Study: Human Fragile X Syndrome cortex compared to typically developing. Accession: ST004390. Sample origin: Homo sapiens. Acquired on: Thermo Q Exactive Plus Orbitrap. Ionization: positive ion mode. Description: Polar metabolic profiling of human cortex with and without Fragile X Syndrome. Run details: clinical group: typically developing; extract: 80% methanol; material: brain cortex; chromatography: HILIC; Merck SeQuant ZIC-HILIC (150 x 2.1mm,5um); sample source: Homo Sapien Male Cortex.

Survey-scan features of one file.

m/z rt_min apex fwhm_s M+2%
596.215 7.24 1.4e5 13 -
197.090 7.24 1.1e5 16 -
213.094 7.24 7.6e4 30 -
274.187 7.27 5.0e5 20 -
658.567 7.27 2.9e5 4 -
150.027 7.27 1.1e5 33 -
107.071 7.27 7.4e4 27 -
213.123 7.29 6.8e5 27 -
175.108 7.29 5.4e5 17 -
144.102 7.29 1.5e5 27 -
384.179 7.29 1.4e5 19 -
375.223 7.29 1.3e5 16 -
667.134 7.29 8.8e4 13 -
247.165 7.32 2.0e5 16 -
631.419 7.32 1.6e5 19 -
125.071 7.32 1.4e5 35 -
126.055 7.32 8.9e4 25 -
188.035 7.32 6.9e4 7 -
243.109 7.34 6.8e5 23 -
166.053 7.34 3.8e5 16 -
129.066 7.34 1.4e5 25 -
207.098 7.34 8.4e4 17 -
148.043 7.36 2.7e5 22 -
369.140 7.36 2.4e5 16 -
246.181 7.36 1.7e5 23 -
307.140 7.36 1.3e5 16 -
81.045 7.36 7.0e4 20 -
403.097 7.36 6.5e4 7 -
380.112 7.39 4.8e5 17 -
147.022 7.39 3.8e5 16 -
658.742 7.39 1.7e5 9 -
247.129 7.39 1.6e5 35 -
273.156 7.39 1.4e5 20 -
289.139 7.39 1.0e5 16 -
425.170 7.39 1.0e5 12 -
261.108 7.39 9.1e4 13 -
133.105 7.39 8.5e4 23 -
279.119 7.41 5.4e5 16 -
203.053 7.41 4.1e5 20 -
387.198 7.41 1.2e5 13 -
248.124 7.41 1.1e5 23 -
277.149 7.41 1.1e5 22 -
80.050 7.41 7.7e4 17 -
279.047 7.41 7.4e4 12 -
246.108 7.41 7.0e4 10 -
574.095 7.44 6.0e5 22 -
402.094 7.44 4.4e5 14 -
688.592 7.44 1.1e5 20 -
334.140 7.44 1.0e5 14 -
418.068 7.44 8.2e4 10 -
215.154 7.46 5.3e5 6 -
291.022 7.46 2.8e5 20 -
233.059 7.46 1.2e5 19 -
167.154 7.46 9.8e4 17 -
180.087 7.46 7.9e4 10 -
344.090 7.48 1.9e5 19 -
292.115 7.48 1.6e5 12 -
347.017 7.48 1.1e5 12 -
212.085 7.48 1.1e5 19 -
325.035 7.48 1.0e5 12 -
218.102 7.48 1.0e5 16 -
583.320 7.48 8.3e4 20 -
306.995 7.48 7.4e4 10 -
173.021 7.51 5.7e5 16 -
160.061 7.51 5.0e5 13 -
285.013 7.51 2.1e5 15 -
204.106 7.51 1.8e5 22 -
155.010 7.51 1.4e5 15 -
168.077 7.51 1.3e5 13 -
537.073 7.51 7.4e4 6 -
150.058 7.51 6.9e4 19 -
268.104 7.53 1.3e5 33 -
71.074 7.53 1.3e5 16 -
140.011 7.53 9.4e4 16 -
97.992 7.53 8.5e4 38 -
212.087 7.53 8.2e4 16 -
313.162 7.53 6.4e4 12 -
275.124 7.53 5.4e4 12 -
270.119 7.56 3.3e5 23 -
259.092 7.56 2.4e5 13 -
304.096 7.56 1.5e5 16 -
100.022 7.56 1.4e5 39 -
234.108 7.56 1.3e5 26 -
220.064 7.56 1.2e5 17 -
220.118 7.56 1.1e5 23 -
642.350 7.56 9.3e4 16 -
256.091 7.56 7.7e4 17 -
142.086 7.56 5.9e4 9 -
270.108 7.58 6.3e5 22 -
322.107 7.58 5.7e5 19 -
276.051 7.58 3.7e5 16 -
147.076 7.58 2.0e5 17 -
747.801 7.58 1.4e5 15 -
275.135 7.58 1.1e5 20 -
130.086 7.58 9.2e4 19 -
688.456 7.58 9.0e4 10 -
293.063 7.58 7.8e4 9 -
204.098 7.58 7.3e4 17 -
111.056 7.58 5.6e4 13 -
237.135 7.61 4.8e5 17 -
